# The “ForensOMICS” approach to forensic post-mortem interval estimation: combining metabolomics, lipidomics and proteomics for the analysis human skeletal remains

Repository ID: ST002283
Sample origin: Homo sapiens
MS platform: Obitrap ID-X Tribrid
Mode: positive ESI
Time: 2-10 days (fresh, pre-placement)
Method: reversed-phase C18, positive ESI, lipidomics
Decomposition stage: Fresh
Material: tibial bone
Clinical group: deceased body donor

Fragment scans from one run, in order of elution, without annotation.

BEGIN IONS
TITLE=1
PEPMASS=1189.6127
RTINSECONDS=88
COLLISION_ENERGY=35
110.0177 30
113.0073 34
127.0864 92
130.0808 39
143.0812 74
166.9989 48
171.0758 95
200.1588 59
262.0124 54
266.1480 54
297.0074 64
1189.6281 100
END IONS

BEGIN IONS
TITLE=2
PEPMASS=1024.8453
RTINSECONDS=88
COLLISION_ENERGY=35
101.0814 42
112.9910 49
114.0771 47
114.8932 54
128.1019 52
129.1020 67
167.1438 68
171.0771 88
191.9993 73
964.7038 100
END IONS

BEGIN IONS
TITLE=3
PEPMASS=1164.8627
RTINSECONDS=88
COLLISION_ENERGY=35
127.0860 65
133.0949 59
144.0557 66
171.0759 86
263.0113 88
311.9551 72
344.2375 75
426.2536 93
575.7209 85
939.1427 100
END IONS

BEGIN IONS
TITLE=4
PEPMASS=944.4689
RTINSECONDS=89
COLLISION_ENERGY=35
109.9042 51
110.1519 58
114.8606 55
124.8572 73
125.9990 67
165.8235 71
288.0322 75
288.0531 79
316.3101 86
361.0590 90
422.0253 95
454.4061 91
474.8672 93
818.9208 100
END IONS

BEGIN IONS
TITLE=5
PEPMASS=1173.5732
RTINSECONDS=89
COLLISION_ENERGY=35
126.0231 45
129.1018 44
136.9493 44
161.0242 58
171.0762 100
200.2034 61
235.2254 52
266.7738 58
353.9586 68
381.8787 64
596.2066 68
661.7952 69
1173.5858 94
END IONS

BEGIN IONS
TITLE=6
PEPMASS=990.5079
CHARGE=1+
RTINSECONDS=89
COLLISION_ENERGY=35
99.0651 29
101.9621 27
114.1405 32
133.0855 83
143.0414 40
144.1074 47
147.1340 43
157.0188 46
171.0758 56
216.2018 47
268.1225 51
689.3991 57
822.1401 49
850.9042 48
886.7480 52
990.5093 100
END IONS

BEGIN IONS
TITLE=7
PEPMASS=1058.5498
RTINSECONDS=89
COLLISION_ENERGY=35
127.0862 41
171.0763 100
180.8604 42
185.8852 47
212.1898 47
226.1194 99
226.9989 60
232.9412 51
337.7301 57
395.8887 53
743.4091 59
935.0959 70
1050.2738 63
1058.5444 84
END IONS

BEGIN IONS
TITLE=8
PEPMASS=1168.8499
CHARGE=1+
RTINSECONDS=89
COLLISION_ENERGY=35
114.1356 52
122.1508 62
125.0239 59
127.0001 61
133.0858 70
142.9861 64
143.0815 62
152.8970 59
155.0814 93
208.8904 76
271.8740 93
496.7741 86
610.1204 89
647.8356 84
655.0998 100
842.2654 85
1155.2037 93
END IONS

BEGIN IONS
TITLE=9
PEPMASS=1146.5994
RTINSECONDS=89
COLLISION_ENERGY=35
111.1392 22
122.9892 23
127.0863 24
145.9075 22
151.8600 24
171.0758 62
180.9286 27
291.8644 32
297.7669 38
323.2955 33
339.0999 28
817.2879 31
1113.2520 41
1146.5864 100
END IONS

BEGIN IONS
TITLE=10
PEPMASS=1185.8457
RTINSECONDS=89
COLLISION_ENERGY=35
124.0758 24
133.0855 41
155.0809 30
171.0757 58
242.1493 47
280.2987 36
327.8437 39
428.4890 36
428.7510 36
464.8902 34
474.8511 36
496.7887 40
503.3341 39
641.0693 42
700.0113 48
895.5284 39
1096.0854 46
1185.8483 100
END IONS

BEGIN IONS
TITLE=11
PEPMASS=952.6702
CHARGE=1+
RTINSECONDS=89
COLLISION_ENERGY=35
114.8838 31
120.0416 42
120.0804 42
129.1022 58
133.0855 100
151.9068 42
152.1098 53
270.7835 57
END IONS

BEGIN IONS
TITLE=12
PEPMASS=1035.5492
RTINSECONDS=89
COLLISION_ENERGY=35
104.9271 47
126.0943 56
127.0861 55
129.1019 84
132.8442 56
140.0403 58
155.0806 86
197.8467 75
480.0710 85
958.8055 100
END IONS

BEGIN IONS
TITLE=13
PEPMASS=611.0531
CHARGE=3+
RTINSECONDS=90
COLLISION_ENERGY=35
155.0993 16
173.4554 62
173.4650 100
177.1118 81
199.1246 25
207.6376 17
221.1377 36
229.6510 21
233.9725 15
243.1513 17
353.2163 18
363.9278 17
397.2419 18
667.2158 17
930.9133 16
1049.6501 20
1173.0308 17
1497.0183 18
END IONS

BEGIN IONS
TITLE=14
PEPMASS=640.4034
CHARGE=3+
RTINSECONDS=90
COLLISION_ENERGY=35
173.4617 100
173.4677 13
177.1118 22
190.7779 6
194.1106 6
198.3868 5
205.1021 6
205.3401 6
221.1381 17
243.1510 8
277.2875 7
410.7106 7
461.3983 7
623.5068 15
671.0099 7
1153.9353 8
1722.6818 8
1892.2457 9
END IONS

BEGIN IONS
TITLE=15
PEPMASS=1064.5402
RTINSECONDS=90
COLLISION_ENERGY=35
102.0949 39
127.0866 76
155.0806 63
169.1329 75
171.0757 100
175.8279 77
279.0709 72
284.7095 73
328.0708 71
331.3506 74
372.1853 70
412.9917 61
568.1218 82
717.0196 78
760.6058 78
909.3989 68
END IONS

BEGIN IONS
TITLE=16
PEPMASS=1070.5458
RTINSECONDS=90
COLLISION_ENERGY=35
155.0813 30
171.0765 33
207.0697 16
211.9657 15
221.9994 17
224.1420 18
469.2418 19
598.7622 17
700.8627 25
709.6658 19
883.6655 17
1037.5565 27
1070.5430 100
END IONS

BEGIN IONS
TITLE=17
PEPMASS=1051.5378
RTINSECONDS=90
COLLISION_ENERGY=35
127.0864 16
171.0758 28
220.1528 17
253.8248 15
263.8487 16
268.1295 22
270.1451 15
279.1884 15
280.0125 17
323.0476 18
448.3827 18
506.5888 16
682.8323 18
682.9022 20
696.1497 17
900.4446 19
1019.1754 16
1051.5338 100
END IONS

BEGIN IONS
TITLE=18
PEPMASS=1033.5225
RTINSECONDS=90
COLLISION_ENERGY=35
103.1073 10
106.8573 10
127.0862 14
143.0813 12
171.0761 32
172.1728 13
229.9707 15
261.8622 13
335.3271 14
393.1089 15
546.5769 20
1033.5186 100
END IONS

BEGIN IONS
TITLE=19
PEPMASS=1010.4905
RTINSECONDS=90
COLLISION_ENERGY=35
126.8661 37
127.0865 56
133.0854 44
143.0811 70
156.9401 54
158.2076 44
171.0762 100
183.0762 48
257.9807 50
284.0923 47
302.1981 53
361.6509 52
467.8744 58
794.0656 53
855.3934 69
END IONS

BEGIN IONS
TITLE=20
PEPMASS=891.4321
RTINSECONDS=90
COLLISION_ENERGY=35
103.8860 41
113.0133 46
127.0862 68
129.1018 52
143.0813 57
171.0763 100
333.0587 72
360.2487 70
413.3920 73
459.4771 67
468.7675 81
711.7134 83
737.6091 84
835.1121 85
END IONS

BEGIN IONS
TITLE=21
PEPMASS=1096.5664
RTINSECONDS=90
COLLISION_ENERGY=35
127.0864 54
133.0856 83
155.0813 83
170.9056 59
171.0759 85
226.1183 90
250.9299 62
284.7691 66
341.6999 64
360.9465 62
476.4996 71
668.8337 70
768.5188 83
1053.6802 83
1082.1672 100
END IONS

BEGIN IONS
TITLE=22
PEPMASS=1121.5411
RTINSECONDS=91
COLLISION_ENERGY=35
108.8964 34
127.0865 71
129.1015 43
171.0760 100
175.7832 59
226.1183 77
242.1108 52
354.0280 67
575.1083 64
1113.0320 75
END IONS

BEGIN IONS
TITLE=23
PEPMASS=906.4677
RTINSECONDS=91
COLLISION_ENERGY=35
107.1201 34
127.0862 63
127.1659 33
169.1331 50
171.0758 100
203.8271 45
226.1178 55
563.6343 63
790.9385 59
END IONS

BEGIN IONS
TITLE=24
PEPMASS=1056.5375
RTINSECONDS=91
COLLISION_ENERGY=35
126.0391 11
129.1020 15
133.0856 10
143.0814 14
152.0817 11
171.0760 27
226.7795 14
370.3490 14
454.3486 15
454.9075 18
502.4568 15
509.8619 14
697.9950 15
701.4148 14
804.2503 17
858.9250 17
980.8500 15
1056.5261 100
END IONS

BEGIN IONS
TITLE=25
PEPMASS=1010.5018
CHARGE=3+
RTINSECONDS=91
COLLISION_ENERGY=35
162.2169 7
165.3158 5
171.0762 15
173.4581 100
173.4675 21
226.5501 6
268.1296 7
307.0182 6
602.4810 8
612.2463 6
681.3517 7
711.3550 7
1010.5125 66
1918.4740 11
END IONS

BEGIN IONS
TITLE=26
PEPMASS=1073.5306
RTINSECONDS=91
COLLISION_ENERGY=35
124.9049 9
127.0863 16
128.1480 9
143.0816 10
155.0810 28
167.0814 17
168.0769 11
169.1959 11
171.0760 29
230.2637 14
700.6717 14
722.3675 13
1071.2488 15
1073.5408 100
END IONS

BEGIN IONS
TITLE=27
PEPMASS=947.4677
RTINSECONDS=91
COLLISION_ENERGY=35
105.9319 32
120.0806 37
127.0863 92
134.8343 38
135.8770 39
143.0811 52
171.0764 50
275.8803 56
571.8336 56
884.2941 59
947.4658 100
END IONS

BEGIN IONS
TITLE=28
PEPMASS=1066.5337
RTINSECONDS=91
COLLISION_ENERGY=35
119.9672 63
127.8977 74
131.0201 68
171.0761 98
175.7961 76
181.8893 87
257.1307 100
274.1161 89
378.2589 96
770.2292 99
775.5698 100
END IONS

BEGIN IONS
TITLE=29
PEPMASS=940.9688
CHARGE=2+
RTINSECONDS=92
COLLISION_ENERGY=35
154.9642 11
155.0810 12
171.0759 11
173.4563 100
173.4660 85
226.1183 11
296.8457 11
326.0574 9
422.2408 11
523.2834 12
641.3132 11
686.5273 13
737.0524 10
824.9894 12
936.8670 12
940.9790 84
1007.5541 10
1207.4594 10
END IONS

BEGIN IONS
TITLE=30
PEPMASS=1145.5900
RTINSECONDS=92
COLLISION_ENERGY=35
119.9473 8
129.1017 16
137.8640 9
155.0818 11
172.0840 11
183.1494 11
257.2859 10
355.3292 10
535.5827 12
777.0208 13
946.4642 14
1076.1682 14
1145.5999 100
END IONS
